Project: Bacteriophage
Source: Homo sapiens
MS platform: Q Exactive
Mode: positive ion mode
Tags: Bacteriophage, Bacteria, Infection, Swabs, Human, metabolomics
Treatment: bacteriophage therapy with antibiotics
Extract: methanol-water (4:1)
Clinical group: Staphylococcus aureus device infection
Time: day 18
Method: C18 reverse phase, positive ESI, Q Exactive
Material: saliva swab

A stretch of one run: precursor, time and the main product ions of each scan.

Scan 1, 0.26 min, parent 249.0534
(147.014, 1000)
(112.896, 997)
(189.025, 633)
(129.004, 504)
(143.019, 380)
(173.030, 368)
(161.030, 360)
(155.019, 273)
(159.014, 257)
(114.893, 215)
(83.022, 199)
(177.025, 187)
(212.852, 165)
(171.014, 145)
(180.904, 112)
(185.030, 111)
(119.019, 96)
(221.051, 85)
(207.036, 81)
(131.019, 73)
(84.960, 72)
(191.041, 63)
(86.909, 61)
(101.008, 60)
(231.034, 51)
(183.014, 51)
(224.933, 49)
(94.929, 43)

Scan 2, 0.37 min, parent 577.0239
(359.006, 1000)
(479.046, 300)
(419.026, 211)
(214.963, 178)
(196.952, 84)
(377.015, 80)
(316.991, 80)
(298.983, 48)
(187.023, 28)
(341.749, 27)
(97.967, 25)
(144.901, 25)
(76.007, 23)
(55.074, 21)

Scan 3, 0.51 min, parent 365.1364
(365.138, 1000)
(172.953, 115)
(203.052, 81)
(153.060, 79)
(208.127, 75)

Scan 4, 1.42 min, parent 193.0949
(193.097, 1000)
(135.081, 141)
(147.081, 128)
(119.086, 120)
(133.065, 118)
(188.926, 109)
(95.049, 100)
(165.092, 78)
(161.060, 67)
(52.080, 57)

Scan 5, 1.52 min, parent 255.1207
(255.121, 1000)
(195.099, 240)
(105.034, 58)
(68.971, 50)

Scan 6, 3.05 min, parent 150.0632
(150.063, 1000)
(106.037, 772)
(105.033, 227)
(96.052, 19)

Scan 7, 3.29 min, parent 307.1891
(307.189, 1000)
(289.180, 133)
(109.065, 103)
(121.065, 83)
(95.086, 77)
(135.081, 77)
(163.112, 75)
(123.081, 70)
(289.143, 61)
(271.169, 58)
(99.044, 57)
(243.090, 57)
(109.101, 56)
(107.086, 53)
(107.050, 52)
(145.102, 52)
(79.054, 51)
(151.075, 49)
(161.097, 48)
(95.049, 47)
(93.070, 46)
(179.107, 45)
(67.055, 43)
(177.092, 41)
(113.060, 41)
(123.044, 39)
(55.018, 39)
(99.081, 39)

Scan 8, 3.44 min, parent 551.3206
(551.321, 1000)
(265.141, 146)
(493.276, 106)
(131.085, 98)
(307.151, 91)
(79.054, 85)
(93.070, 84)
(81.034, 84)
(285.327, 80)
(69.034, 80)
(309.278, 79)
(91.054, 76)
(363.175, 76)
(147.991, 70)
(59.028, 59)
(54.047, 55)
(51.903, 54)

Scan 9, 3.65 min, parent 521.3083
(521.309, 1000)
(89.060, 203)
(461.288, 105)
(79.055, 95)
(133.086, 93)
(354.374, 82)
(379.339, 72)
(73.029, 65)
(83.049, 63)
(57.008, 55)

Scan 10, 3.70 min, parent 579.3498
(579.353, 1000)
(463.264, 153)
(521.311, 115)
(437.253, 85)
(379.208, 73)
(131.087, 61)
(159.873, 61)
(501.220, 61)
(81.034, 57)
(310.977, 55)
(175.110, 55)
(171.918, 54)
(197.215, 53)
(83.049, 53)
(55.055, 52)
(105.071, 48)
(52.064, 46)

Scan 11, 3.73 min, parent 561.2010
(323.080, 1000)
(197.012, 441)
(295.085, 359)
(215.023, 198)
(313.095, 143)
(341.092, 96)
(179.002, 73)
(89.060, 51)
(515.202, 22)
(58.042, 20)

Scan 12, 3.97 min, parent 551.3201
(551.314, 1000)
(335.185, 367)
(89.060, 261)
(123.042, 249)
(493.277, 230)
(349.198, 227)
(409.219, 223)
(93.070, 195)
(291.157, 193)
(475.543, 170)
(251.126, 168)
(99.044, 166)
(233.114, 162)
(127.159, 155)
(151.074, 155)
(357.198, 150)
(100.014, 141)
(109.026, 140)
(81.070, 130)

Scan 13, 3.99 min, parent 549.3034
(549.299, 1000)
(335.183, 565)
(333.167, 323)
(104.107, 268)
(123.042, 247)
(81.034, 216)
(109.101, 212)
(191.103, 210)
(367.301, 187)
(112.052, 182)
(142.014, 156)

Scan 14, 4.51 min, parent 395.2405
(395.244, 1000)
(335.220, 169)
(109.101, 150)
(95.086, 142)
(125.096, 117)
(145.101, 115)
(354.205, 106)
(107.086, 102)
(195.099, 101)
(147.117, 95)
(133.101, 93)
(123.080, 88)
(81.070, 83)
(209.117, 82)
(285.148, 78)
(359.353, 71)
(246.785, 67)

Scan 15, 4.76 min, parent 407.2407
(407.240, 1000)
(81.070, 126)
(153.091, 109)
(95.086, 73)
(145.101, 62)
(57.070, 61)
(249.146, 60)
(163.112, 56)
(83.086, 55)
(127.111, 53)
(117.959, 50)
(125.096, 48)
(111.080, 46)
(67.055, 45)
(119.086, 45)
(69.070, 43)
(402.893, 41)
(112.082, 36)

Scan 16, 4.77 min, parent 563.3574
(563.360, 1000)
(447.273, 198)
(421.257, 140)
(125.096, 132)
(363.216, 120)
(505.314, 102)
(105.070, 77)
(428.711, 75)
(83.086, 70)
(67.055, 69)
(123.042, 64)
(113.941, 64)

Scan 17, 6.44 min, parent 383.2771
(383.275, 1000)
(169.013, 205)
(81.070, 149)
(109.101, 148)
(95.086, 147)
(57.070, 127)
(147.117, 93)
(189.165, 90)
(151.003, 87)
(71.086, 85)
(100.076, 81)
(119.085, 77)
(135.118, 75)
(102.932, 70)
(152.117, 69)
(69.070, 66)
(99.081, 63)
(67.055, 60)
(120.956, 60)

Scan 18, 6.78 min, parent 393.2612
(393.259, 1000)
(155.010, 116)
(263.147, 109)
(57.070, 105)
(81.070, 87)
(262.144, 74)
(123.117, 73)
(71.086, 65)
(95.086, 63)
(291.191, 59)
(97.101, 57)
(121.102, 55)
(147.117, 51)
(193.980, 51)
(319.190, 50)
(69.070, 50)
(375.327, 48)
(190.159, 46)
(157.101, 46)
(339.364, 41)

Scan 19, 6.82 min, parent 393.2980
(393.297, 1000)
(95.086, 174)
(157.102, 142)
(109.101, 129)
(155.011, 125)
(135.117, 112)
(69.070, 111)
(57.071, 107)
(105.070, 103)
(97.101, 89)
(71.086, 87)
(81.070, 86)
(283.242, 84)
(159.117, 81)
(123.117, 78)
(145.101, 71)
(149.133, 66)
(255.915, 65)
(191.179, 63)
(353.262, 63)
(218.837, 60)
(107.085, 53)
(83.086, 50)
(60.998, 48)
